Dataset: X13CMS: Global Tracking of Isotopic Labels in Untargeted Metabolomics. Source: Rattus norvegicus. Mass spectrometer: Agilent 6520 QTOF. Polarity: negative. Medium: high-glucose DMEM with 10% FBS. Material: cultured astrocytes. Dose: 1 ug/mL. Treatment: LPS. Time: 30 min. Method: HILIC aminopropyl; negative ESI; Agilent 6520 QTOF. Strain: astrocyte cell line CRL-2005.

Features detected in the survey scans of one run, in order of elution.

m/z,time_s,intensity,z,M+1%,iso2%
1388.494,940,2.4e3,-,-,-
1246.344,940,2.3e3,-,-,-
1256.994,940,2.3e3,-,-,-
1114.011,941,6.8e3,-,-,-
1195.516,941,5.3e3,1,71,-
1277.999,941,4.8e3,1,52,-
1412.016,941,4.0e3,-,-,-
1045.027,941,3.7e3,1,70,-
1318.514,941,3.6e3,-,-,-
1512.999,941,2.8e3,-,-,-
1127.027,941,2.7e3,-,-,-
964.030,941,2.7e3,-,-,-
1438.000,941,2.5e3,-,-,-
704.066,941,2.3e3,-,-,-
827.013,942,6.4e3,-,-,-
1371.026,942,5.6e3,1,65,-
1289.529,942,4.2e3,-,-,-
962.524,942,3.3e3,-,-,-
850.514,942,2.9e3,-,-,-
1220.009,942,2.8e3,-,-,-
1118.007,942,2.6e3,-,-,-
1273.669,942,2.5e3,-,-,-
977.990,943,8.6e3,-,-,-
990.514,943,8.4e3,-,-,-
225.023,943,5.3e3,-,-,-
1359.996,943,4.2e3,-,-,-
1260.004,943,3.3e3,-,-,-
1359.517,943,3.1e3,-,-,-
1014.517,943,3.1e3,-,-,-
1085.526,943,2.9e3,-,-,-
786.518,943,2.7e3,-,-,-
1473.010,943,2.7e3,-,-,-
1421.991,943,2.6e3,-,-,-
1456.997,943,2.5e3,-,-,-
1363.014,943,2.5e3,-,-,-
581.053,943,2.4e3,-,-,-
1043.532,944,9.4e3,-,-,-
920.531,944,9.3e3,-,-,-
1223.990,944,5.6e3,-,-,-
1301.003,944,3.9e3,-,-,-
